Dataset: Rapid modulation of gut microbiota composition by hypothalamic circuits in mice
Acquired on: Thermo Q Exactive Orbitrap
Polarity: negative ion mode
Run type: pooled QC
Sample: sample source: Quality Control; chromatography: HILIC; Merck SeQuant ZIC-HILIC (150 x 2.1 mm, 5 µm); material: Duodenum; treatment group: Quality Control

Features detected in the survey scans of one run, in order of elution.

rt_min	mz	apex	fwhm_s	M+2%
27.07	315.834	1.6e5	70	-
27.07	96.961	5.7e4	13	-
27.07	282.841	5.4e4	74	-
27.07	128.879	4.8e4	151	-
27.07	113.056	4.4e4	64	-
27.07	129.032	4.2e4	22	-
27.07	68.994	3.9e4	74	-
27.07	160.917	3.8e4	19	-
27.07	269.088	3.2e4	38	-
27.07	135.021	2.9e4	26	-
27.12	187.943	8.1e4	183	-
27.12	255.922	4.1e4	221	-
27.12	118.024	3.6e4	58	-
27.12	130.994	3.5e4	42	-
27.12	295.820	3.4e4	13	-
27.18	218.877	2.0e5	144	-
27.18	213.884	1.5e5	196	-
27.18	146.940	1.4e5	71	-
27.23	91.027	2.4e5	32	-
27.23	347.861	1.1e5	119	-
27.23	91.029	1.0e5	42	-
27.23	187.872	8.4e4	77	-
27.23	209.935	3.3e4	61	-
27.23	432.839	3.0e4	45	-
27.28	68.996	6.6e5	35	-
27.28	172.959	8.7e4	135	-
27.28	146.962	7.9e4	26	-
27.28	217.878	5.3e4	148	-
27.28	148.981	5.2e4	112	-
27.28	226.065	4.0e4	106	-
27.28	400.279	4.0e4	87	-
27.28	327.095	3.8e4	58	-
27.28	224.042	3.7e4	270	-
27.28	163.930	3.0e4	48	-
27.33	143.036	3.2e4	29	-
27.39	448.813	3.1e4	22	-
27.44	374.880	1.2e5	87	-
27.44	146.961	9.1e4	32	-
27.44	187.873	8.2e4	32	-
27.44	232.932	7.5e4	122	-
